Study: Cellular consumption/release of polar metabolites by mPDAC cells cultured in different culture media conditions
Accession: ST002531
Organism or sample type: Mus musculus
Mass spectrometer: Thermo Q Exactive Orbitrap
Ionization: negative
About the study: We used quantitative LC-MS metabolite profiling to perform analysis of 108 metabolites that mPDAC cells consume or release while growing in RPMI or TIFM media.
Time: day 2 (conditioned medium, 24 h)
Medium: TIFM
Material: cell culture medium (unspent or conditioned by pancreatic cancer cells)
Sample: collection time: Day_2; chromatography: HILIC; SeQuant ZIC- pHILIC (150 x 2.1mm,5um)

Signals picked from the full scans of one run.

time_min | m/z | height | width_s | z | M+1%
9.70 | 286.914 | 5.2e4 | 11 | - | -
9.70 | 553.192 | 5.0e4 | 12 | - | -
9.70 | 371.163 | 4.6e4 | 9 | - | -
9.70 | 212.067 | 4.5e4 | 8 | - | -
9.70 | 98.975 | 4.3e4 | 12 | - | -
9.70 | 181.062 | 4.3e4 | 8 | - | -
9.70 | 201.040 | 4.2e4 | 12 | - | -
9.70 | 332.110 | 3.9e4 | 11 | - | -
9.70 | 295.009 | 3.8e4 | 8 | - | -
9.70 | 115.004 | 3.6e4 | 20 | - | -
9.70 | 166.064 | 3.5e4 | 14 | - | -
9.70 | 204.058 | 3.4e4 | 30 | - | -
9.70 | 299.032 | 2.9e4 | 7 | - | -
9.70 | 100.031 | 2.7e4 | 11 | - | -
9.70 | 278.983 | 2.0e4 | 14 | - | -
9.72 | 116.929 | 1.0e5 | 18 | - | -
9.72 | 87.009 | 8.3e4 | 40 | - | -
9.72 | 260.982 | 7.5e4 | 14 | - | -
9.72 | 175.063 | 4.5e4 | 28 | - | -
9.72 | 91.041 | 3.4e4 | 89 | - | -
9.72 | 90.019 | 3.3e4 | 24 | - | -
9.72 | 135.046 | 3.0e4 | 26 | - | -
9.72 | 288.911 | 2.9e4 | 11 | - | -
9.72 | 185.966 | 2.6e4 | 40 | - | -
9.74 | 288.078 | 7.2e4 | 9 | - | -
9.74 | 277.061 | 7.2e4 | 6 | - | -
9.74 | 141.018 | 5.5e4 | 13 | - | -
9.74 | 239.025 | 5.3e4 | 14 | - | -
9.74 | 211.933 | 3.6e4 | 9 | - | -
9.74 | 210.101 | 2.6e4 | 7 | - | -
9.74 | 78.919 | 2.5e4 | 13 | - | -
9.74 | 195.907 | 2.5e4 | 9 | - | -
9.76 | 319.030 | 1.4e5 | 9 | 1 | 20
9.76 | 258.984 | 6.5e4 | 14 | - | -
9.76 | 243.057 | 6.3e4 | 26 | - | -
9.76 | 324.046 | 4.3e4 | 11 | - | -
9.76 | 105.003 | 3.5e4 | 38 | - | -
9.76 | 244.058 | 2.7e4 | 12 | - | -
9.78 | 336.165 | 1.1e5 | 8 | - | -
9.78 | 80.012 | 6.5e4 | 116 | - | -
9.78 | 637.959 | 5.4e4 | 15 | - | -
9.78 | 382.051 | 3.9e4 | 8 | - | -
9.78 | 206.012 | 2.0e4 | 7 | - | -
9.80 | 145.057 | 1.1e5 | 9 | - | -
9.80 | 356.092 | 9.8e4 | 11 | - | -
9.80 | 292.061 | 9.7e4 | 7 | - | -
9.80 | 167.045 | 9.0e4 | 13 | - | -
9.80 | 297.078 | 4.8e4 | 6 | - | -
9.80 | 140.073 | 3.8e4 | 32 | - | -
9.80 | 119.987 | 3.3e4 | 6 | - | -
9.80 | 486.025 | 3.1e4 | 7 | - | -
9.80 | 312.089 | 2.4e4 | 7 | - | -
9.80 | 149.996 | 2.4e4 | 26 | - | -
9.81 | 132.069 | 1.1e5 | 13 | - | -
9.81 | 124.002 | 9.7e4 | 11 | - | -
9.81 | 124.020 | 9.2e4 | 7 | - | -
9.81 | 107.226 | 2.9e4 | 8 | - | -
9.81 | 168.701 | 2.5e4 | 9 | - | -
9.81 | 181.040 | 2.5e4 | 5 | - | -
9.81 | 197.527 | 2.4e4 | 34 | - | -
9.81 | 287.175 | 2.4e4 | 33 | - | -
9.81 | 74.025 | 2.4e4 | 12 | - | -
9.81 | 178.073 | 2.4e4 | 28 | - | -
9.83 | 313.097 | 7.5e4 | 15 | - | -
9.83 | 418.004 | 5.1e4 | 9 | - | -
9.83 | 172.062 | 3.9e4 | 11 | - | -
9.83 | 229.046 | 3.2e4 | 9 | - | -
9.83 | 555.108 | 3.0e4 | 11 | - | -
9.83 | 242.963 | 2.5e4 | 7 | - | -
9.83 | 137.987 | 2.5e4 | 12 | - | -
9.83 | 173.091 | 2.0e4 | 38 | - | -
9.85 | 275.095 | 1.4e5 | 12 | - | -
9.85 | 123.995 | 1.3e5 | 14 | - | -
9.85 | 108.013 | 9.9e4 | 14 | - | -
9.85 | 521.037 | 7.1e4 | 19 | - | -
9.85 | 423.934 | 5.1e4 | 7 | - | -
9.85 | 201.073 | 4.7e4 | 12 | - | -
9.85 | 396.022 | 4.4e4 | 21 | - | -
9.85 | 94.972 | 3.2e4 | 35 | - | -
9.85 | 296.150 | 3.1e4 | 11 | - | -
9.85 | 279.079 | 3.0e4 | 9 | - | -
9.85 | 108.137 | 2.4e4 | 33 | - | -
9.87 | 149.076 | 1.5e5 | 13 | - | -
9.87 | 207.991 | 7.8e4 | 22 | - | -
9.87 | 774.074 | 4.6e4 | 15 | - | -
9.87 | 88.005 | 4.1e4 | 34 | - | -
9.87 | 151.077 | 3.4e4 | 11 | - | -
9.87 | 273.002 | 3.2e4 | 13 | - | -
9.87 | 109.042 | 3.2e4 | 20 | - | -
9.87 | 408.047 | 2.7e4 | 11 | - | -
9.87 | 163.988 | 2.3e4 | 11 | - | -
9.87 | 179.036 | 2.0e4 | 19 | - | -
9.89 | 127.062 | 1.1e5 | 19 | - | -
9.89 | 145.069 | 1.0e5 | 11 | - | -
9.89 | 146.060 | 9.9e4 | 12 | - | -
9.89 | 121.030 | 9.6e4 | 13 | - | -
9.89 | 124.024 | 6.6e4 | 15 | - | -
9.89 | 159.490 | 5.9e4 | 13 | - | -
9.89 | 192.020 | 5.4e4 | 9 | - | -
9.89 | 188.106 | 4.9e4 | 12 | - | -
9.89 | 286.062 | 4.4e4 | 17 | - | -
9.89 | 646.053 | 4.0e4 | 15 | - | -
9.89 | 865.195 | 2.6e4 | 9 | - | -
9.89 | 92.471 | 2.5e4 | 18 | - | -
9.89 | 99.418 | 2.2e4 | 53 | - | -
9.89 | 116.026 | 2.2e4 | 20 | - | -
9.89 | 94.773 | 2.2e4 | 25 | - | -
9.89 | 176.458 | 2.1e4 | 9 | - | -
9.89 | 205.874 | 2.1e4 | 18 | - | -
9.91 | 115.004 | 1.3e5 | 13 | - | -
9.91 | 683.181 | 1.2e5 | 15 | - | -
9.91 | 138.989 | 1.0e5 | 109 | - | -
9.91 | 627.076 | 9.2e4 | 11 | - | -
9.91 | 749.088 | 6.2e4 | 8 | - | -
9.91 | 271.082 | 5.0e4 | 12 | - | -
9.91 | 94.991 | 4.7e4 | 6 | - | -
9.91 | 334.968 | 4.4e4 | 9 | - | -
9.91 | 771.070 | 4.2e4 | 8 | - | -
9.91 | 159.548 | 4.1e4 | 21 | - | -
9.91 | 278.099 | 3.6e4 | 11 | - | -
9.91 | 294.399 | 3.1e4 | 24 | - | -
9.91 | 145.047 | 2.8e4 | 12 | - | -
9.91 | 138.047 | 2.8e4 | 9 | - | -
9.91 | 501.050 | 2.7e4 | 14 | - | -
9.91 | 232.614 | 2.4e4 | 32 | - | -
9.91 | 682.176 | 2.3e4 | 8 | - | -
9.91 | 227.530 | 2.2e4 | 6 | - | -
9.91 | 107.594 | 2.1e4 | 9 | - | -
9.93 | 164.001 | 1.9e5 | 22 | - | -
9.93 | 499.055 | 1.6e5 | 13 | - | -
9.93 | 752.094 | 9.5e4 | 12 | - | -
9.93 | 119.018 | 4.8e4 | 11 | - | -
9.93 | 505.062 | 4.2e4 | 17 | - | -
9.93 | 188.421 | 3.4e4 | 12 | - | -
9.93 | 626.068 | 3.1e4 | 8 | - | -
9.93 | 137.992 | 3.1e4 | 34 | - | -
9.93 | 341.983 | 3.0e4 | 13 | - | -
9.93 | 902.091 | 3.0e4 | 9 | - | -
9.93 | 504.054 | 2.8e4 | 11 | - | -
9.93 | 98.822 | 2.7e4 | 14 | - | -
9.93 | 360.117 | 2.4e4 | 22 | - | -
9.93 | 72.391 | 2.3e4 | 17 | - | -
9.93 | 751.085 | 2.2e4 | 5 | - | -
9.93 | 74.221 | 2.2e4 | 19 | - | -
9.93 | 541.272 | 2.1e4 | 15 | - | -
9.93 | 90.447 | 2.1e4 | 14 | - | -
9.93 | 179.924 | 2.0e4 | 6 | - | -
9.93 | 411.492 | 2.0e4 | 14 | - | -
9.95 | 128.011 | 1.3e5 | 8 | - | -
9.95 | 96.985 | 1.0e5 | 61 | - | -
9.95 | 624.073 | 9.1e4 | 11 | - | -
9.95 | 877.108 | 8.1e4 | 7 | - | -
9.95 | 273.082 | 6.7e4 | 15 | - | -
9.95 | 755.096 | 5.7e4 | 9 | - | -
9.95 | 340.999 | 3.3e4 | 8 | - | -
9.95 | 261.056 | 3.2e4 | 7 | - | -
9.95 | 115.985 | 3.0e4 | 18 | - | -
9.95 | 506.356 | 2.9e4 | 15 | - | -
9.95 | 88.764 | 2.8e4 | 14 | - | -
9.95 | 798.445 | 2.5e4 | 13 | - | -
9.95 | 152.924 | 2.5e4 | 40 | - | -
9.95 | 212.053 | 2.4e4 | 9 | - | -
9.95 | 463.943 | 2.2e4 | 18 | - | -
9.95 | 312.355 | 2.2e4 | 31 | - | -
9.95 | 267.113 | 2.2e4 | 7 | - | -
9.95 | 95.026 | 2.1e4 | 6 | - | -
9.95 | 117.436 | 2.0e4 | 11 | - | -
9.95 | 86.022 | 2.0e4 | 13 | - | -
9.97 | 502.059 | 1.4e5 | 14 | - | -
9.97 | 123.997 | 1.2e5 | 13 | - | -
9.97 | 254.024 | 9.8e4 | 9 | - | -
9.97 | 524.040 | 5.5e4 | 20 | - | -
9.97 | 167.005 | 5.0e4 | 13 | - | -
9.97 | 630.079 | 4.9e4 | 12 | - | -
9.97 | 374.040 | 4.6e4 | 14 | - | -
9.97 | 899.089 | 4.4e4 | 7 | - | -
9.97 | 880.111 | 4.3e4 | 8 | - | -
9.97 | 874.105 | 4.2e4 | 9 | - | -
9.97 | 199.002 | 3.6e4 | 14 | - | -
9.97 | 523.371 | 3.3e4 | 18 | - | -
9.97 | 206.246 | 2.9e4 | 13 | - | -
9.97 | 586.760 | 2.9e4 | 33 | - | -
9.97 | 122.065 | 2.9e4 | 25 | - | -
9.97 | 261.045 | 2.6e4 | 14 | - | -
9.97 | 138.038 | 2.6e4 | 9 | - | -
9.97 | 469.732 | 2.5e4 | 6 | - | -
9.97 | 98.826 | 2.5e4 | 20 | - | -
9.97 | 115.989 | 2.3e4 | 21 | - | -
9.97 | 155.717 | 2.3e4 | 8 | - | -
9.97 | 89.206 | 2.2e4 | 24 | - | -
9.97 | 527.044 | 2.0e4 | 8 | - | -
9.97 | 93.007 | 2.0e4 | 15 | - | -
9.99 | 113.037 | 1.3e5 | 13 | - | -
9.99 | 255.032 | 1.1e5 | 14 | - | -
9.99 | 125.005 | 1.0e5 | 18 | - | -
9.99 | 129.016 | 9.3e4 | 15 | - | -
9.99 | 100.041 | 7.3e4 | 30 | - | -
9.99 | 159.487 | 6.5e4 | 12 | - | -
9.99 | 115.041 | 5.6e4 | 15 | - | -
9.99 | 82.030 | 4.6e4 | 13 | - | -
9.99 | 111.948 | 4.2e4 | 13 | - | -
9.99 | 125.901 | 3.8e4 | 24 | - | -
9.99 | 104.055 | 3.8e4 | 11 | - | -
9.99 | 86.025 | 2.6e4 | 20 | - | -
9.99 | 384.525 | 2.4e4 | 9 | - | -
10.01 | 127.008 | 1.2e5 | 8 | - | -
10.01 | 256.063 | 6.6e4 | 11 | - | -
10.01 | 553.770 | 4.7e4 | 7 | - | -
10.01 | 210.995 | 2.7e4 | 11 | - | -
10.03 | 649.057 | 4.0e4 | 14 | - | -
10.03 | 777.078 | 3.1e4 | 15 | - | -
10.03 | 224.257 | 2.9e4 | 6 | - | -
10.03 | 400.953 | 2.7e4 | 14 | - | -
10.05 | 245.090 | 1.6e5 | 15 | - | -
10.05 | 111.010 | 9.9e4 | 13 | - | -
10.05 | 320.097 | 8.4e4 | 9 | - | -
10.05 | 313.073 | 5.7e4 | 9 | - | -
10.05 | 341.112 | 5.5e4 | 14 | - | -
10.05 | 166.064 | 3.8e4 | 13 | - | -
10.05 | 323.101 | 3.3e4 | 7 | - | -
10.05 | 117.050 | 2.7e4 | 7 | - | -
10.05 | 121.110 | 2.2e4 | 7 | - | -
10.05 | 341.008 | 2.1e4 | 8 | - | -
10.05 | 163.989 | 2.1e4 | 20 | - | -
10.07 | 205.037 | 9.2e4 | 14 | - | -
10.07 | 401.950 | 7.3e4 | 11 | - | -
10.07 | 311.112 | 3.1e4 | 21 | - | -
10.09 | 194.078 | 2.0e5 | 12 | - | -
10.09 | 173.010 | 8.5e4 | 13 | - | -
10.09 | 150.088 | 5.6e4 | 13 | - | -
10.09 | 80.966 | 5.5e4 | 27 | - | -
10.09 | 466.127 | 4.7e4 | 12 | - | -
10.09 | 419.960 | 3.8e4 | 17 | - | -
10.09 | 180.118 | 3.6e4 | 11 | - | -
10.09 | 421.007 | 3.3e4 | 11 | - | -
10.09 | 113.000 | 3.3e4 | 53 | - | -
10.09 | 125.025 | 3.0e4 | 13 | - | -
10.09 | 168.701 | 3.0e4 | 12 | - | -
10.09 | 227.131 | 2.0e4 | 7 | - | -
10.11 | 274.010 | 1.3e5 | 18 | - | -
10.11 | 369.048 | 6.8e4 | 11 | - | -
10.11 | 144.068 | 5.1e4 | 17 | - | -
10.11 | 163.036 | 5.1e4 | 11 | - | -
10.11 | 458.182 | 4.4e4 | 15 | - | -
10.11 | 177.071 | 4.1e4 | 9 | - | -
10.11 | 197.086 | 3.9e4 | 13 | - | -
10.11 | 362.024 | 3.4e4 | 11 | - | -
10.11 | 170.047 | 3.0e4 | 15 | - | -
10.11 | 223.052 | 2.4e4 | 10 | - | -
10.11 | 399.025 | 2.2e4 | 11 | - | -
10.13 | 378.957 | 1.1e5 | 13 | - | -
10.13 | 132.924 | 9.6e4 | 15 | - | -
10.13 | 145.052 | 9.5e4 | 14 | - | -
10.13 | 225.101 | 4.3e4 | 13 | - | -
10.13 | 357.942 | 3.2e4 | 13 | - | -
10.13 | 142.918 | 3.0e4 | 18 | - | -
10.13 | 464.226 | 2.9e4 | 13 | - | -
10.13 | 175.026 | 2.6e4 | 13 | - | -
10.13 | 74.994 | 2.5e4 | 19 | - | -
10.13 | 149.996 | 2.5e4 | 14 | - | -
10.13 | 143.109 | 2.3e4 | 19 | - | -
10.15 | 270.105 | 1.2e5 | 15 | - | -
10.15 | 313.933 | 1.1e5 | 12 | - | -
10.15 | 116.929 | 1.1e5 | 15 | - | -
10.15 | 301.978 | 9.9e4 | 12 | 1 | 18
10.15 | 305.014 | 8.1e4 | 14 | - | -
10.15 | 311.904 | 4.3e4 | 4 | - | -
10.15 | 104.004 | 3.3e4 | 53 | - | -
10.15 | 277.966 | 2.9e4 | 10 | - | -
10.15 | 310.999 | 2.4e4 | 6 | - | -
10.17 | 94.978 | 9.6e4 | 12 | - | -
10.17 | 302.975 | 9.2e4 | 14 | - | -
10.17 | 252.886 | 8.1e4 | 13 | - | -
10.17 | 299.979 | 5.1e4 | 20 | - | -
10.17 | 453.930 | 4.8e4 | 11 | - | -
10.17 | 440.002 | 2.3e4 | 5 | - | -
10.17 | 156.945 | 2.2e4 | 7 | - | -
10.17 | 192.913 | 2.0e4 | 8 | - | -
10.17 | 247.984 | 2.0e4 | 7 | - | -
10.19 | 286.914 | 1.5e5 | 12 | - | -
10.19 | 310.904 | 9.6e4 | 10 | - | -
10.19 | 288.911 | 8.5e4 | 12 | - | -
10.19 | 236.955 | 5.5e4 | 14 | - | -
10.19 | 292.894 | 4.5e4 | 8 | - | -
10.19 | 234.923 | 4.2e4 | 11 | - | -
10.19 | 229.973 | 3.3e4 | 13 | - | -
10.19 | 130.088 | 2.4e4 | 17 | - | -
10.19 | 292.061 | 2.0e4 | 8 | - | -
10.21 | 209.936 | 9.3e4 | 14 | 1 | 20
10.21 | 254.884 | 7.2e4 | 13 | - | -
10.21 | 272.885 | 5.7e4 | 13 | - | -
10.21 | 258.923 | 5.1e4 | 17 | - | -
10.21 | 166.959 | 3.6e4 | 14 | - | -
10.21 | 138.060 | 3.4e4 | 13 | - | -
10.21 | 78.920 | 3.0e4 | 19 | - | -
10.21 | 324.046 | 2.9e4 | 15 | - | -
10.21 | 155.948 | 2.8e4 | 12 | - | -
10.21 | 140.920 | 2.7e4 | 17 | - | -
10.21 | 130.958 | 2.3e4 | 11 | - | -
10.23 | 170.998 | 1.7e5 | 25 | - | -
10.23 | 358.991 | 1.4e5 | 7 | - | -
10.23 | 233.926 | 8.3e4 | 11 | - | -
10.23 | 265.085 | 8.0e4 | 13 | - | -
10.23 | 77.015 | 6.6e4 | 13 | - | -
10.23 | 195.907 | 5.2e4 | 19 | - | -
10.23 | 334.102 | 3.7e4 | 13 | - | -
10.23 | 237.952 | 3.4e4 | 12 | - | -
10.23 | 137.987 | 2.8e4 | 15 | - | -
10.23 | 84.012 | 2.6e4 | 11 | - | -
10.23 | 184.969 | 2.5e4 | 13 | - | -
10.25 | 217.085 | 2.2e5 | 12 | - | -
10.25 | 287.111 | 1.8e5 | 7 | - | -
10.25 | 282.012 | 1.7e5 | 7 | - | -
10.25 | 355.981 | 1.4e5 | 6 | - | -
10.25 | 284.101 | 1.2e5 | 6 | - | -
10.25 | 247.992 | 1.1e5 | 8 | - | -
10.25 | 283.010 | 1.1e5 | 6 | - | -
10.25 | 279.002 | 1.1e5 | 7 | - | -
10.25 | 249.998 | 7.5e4 | 7 | - | -
10.25 | 279.999 | 6.1e4 | 8 | - | -
10.25 | 280.008 | 5.3e4 | 5 | - | -
10.25 | 225.112 | 4.8e4 | 9 | - | -
10.25 | 238.130 | 4.7e4 | 24 | - | -
10.25 | 284.140 | 4.6e4 | 11 | - | -
10.25 | 293.131 | 4.5e4 | 6 | - | -
10.25 | 234.072 | 4.1e4 | 5 | - | -
10.25 | 254.044 | 4.0e4 | 6 | - | -
10.25 | 411.093 | 3.4e4 | 15 | - | -
10.25 | 298.916 | 2.8e4 | 10 | - | -
10.25 | 227.080 | 2.4e4 | 6 | - | -
10.25 | 188.941 | 2.4e4 | 7 | - | -
10.27 | 316.113 | 1.5e5 | 13 | - | -
10.27 | 203.035 | 7.3e4 | 6 | - | -
10.27 | 306.079 | 7.1e4 | 9 | - | -
10.27 | 354.083 | 5.3e4 | 7 | - | -
10.27 | 185.024 | 4.3e4 | 6 | - | -
10.27 | 109.050 | 3.7e4 | 7 | - | -
10.27 | 290.121 | 3.7e4 | 5 | - | -
10.27 | 128.998 | 3.3e4 | 60 | - | -
10.27 | 147.039 | 2.8e4 | 5 | - | -
10.27 | 212.930 | 2.7e4 | 13 | - | -
10.27 | 187.063 | 2.4e4 | 19 | - | -
10.27 | 81.046 | 2.2e4 | 6 | - | -
10.29 | 150.024 | 1.4e5 | 6 | - | -
10.29 | 106.043 | 1.3e5 | 9 | - | -
10.29 | 208.085 | 9.2e4 | 12 | - | -
10.29 | 188.094 | 6.0e4 | 13 | - | -
10.29 | 237.007 | 5.1e4 | 5 | - | -
10.29 | 80.917 | 4.5e4 | 19 | - | -
10.29 | 336.901 | 3.6e4 | 20 | - | -
10.29 | 311.171 | 3.6e4 | 8 | - | -
10.29 | 177.042 | 2.3e4 | 7 | - | -
10.29 | 105.937 | 2.1e4 | 15 | - | -
10.31 | 219.067 | 1.9e5 | 11 | - | -
10.31 | 397.992 | 1.6e5 | 7 | - | -
10.31 | 362.930 | 8.5e4 | 6 | - | -
10.31 | 271.063 | 8.2e4 | 11 | - | -
10.31 | 403.008 | 6.8e4 | 6 | - | -
10.31 | 74.023 | 5.5e4 | 8 | - | -
10.31 | 219.040 | 5.0e4 | 7 | - | -
10.31 | 290.140 | 4.7e4 | 11 | - | -
10.31 | 250.079 | 3.9e4 | 7 | - | -
10.31 | 137.025 | 3.8e4 | 8 | - | -
10.31 | 381.103 | 3.7e4 | 6 | - | -
10.31 | 168.991 | 3.5e4 | 8 | - | -
10.31 | 283.109 | 3.0e4 | 11 | - | -
10.31 | 268.097 | 2.8e4 | 7 | - | -
10.33 | 266.942 | 2.1e5 | 8 | - | -
10.33 | 317.098 | 1.5e5 | 11 | - | -
10.33 | 326.030 | 6.9e4 | 6 | - | -
10.33 | 326.112 | 5.9e4 | 8 | - | -
10.33 | 284.953 | 5.5e4 | 7 | - | -
10.33 | 170.014 | 5.3e4 | 8 | - | -
10.35 | 146.038 | 1.8e5 | 16 | - | -
10.35 | 146.056 | 1.4e5 | 15 | - | -
10.35 | 123.903 | 1.2e5 | 118 | - | -
10.35 | 151.054 | 9.4e4 | 12 | - | -
10.35 | 226.096 | 6.8e4 | 13 | - | -
10.35 | 293.044 | 5.2e4 | 14 | - | -
10.35 | 301.905 | 4.1e4 | 31 | - | -
10.35 | 250.851 | 4.0e4 | 31 | - | -
10.35 | 184.704 | 4.0e4 | 18 | - | -
10.35 | 224.255 | 3.7e4 | 7 | - | -
10.35 | 119.313 | 3.6e4 | 18 | - | -
10.35 | 191.058 | 3.5e4 | 9 | - | -
10.35 | 130.846 | 3.1e4 | 18 | - | -
10.35 | 753.678 | 3.1e4 | 9 | - | -
10.35 | 105.986 | 3.0e4 | 9 | - | -
10.35 | 149.316 | 3.0e4 | 7 | - | -
10.35 | 85.194 | 2.9e4 | 8 | - | -
10.35 | 117.436 | 2.9e4 | 21 | - | -
10.35 | 150.204 | 2.8e4 | 7 | - | -
10.35 | 104.033 | 2.5e4 | 9 | - | -
10.37 | 263.057 | 2.3e5 | 8 | - | -
10.37 | 146.065 | 1.8e5 | 12 | - | -
10.37 | 146.060 | 1.0e5 | 8 | - | -
10.37 | 114.020 | 9.2e4 | 6 | - | -
10.37 | 151.082 | 9.0e4 | 11 | - | -
10.37 | 151.047 | 7.1e4 | 9 | - | -
10.37 | 141.276 | 5.9e4 | 7 | - | -
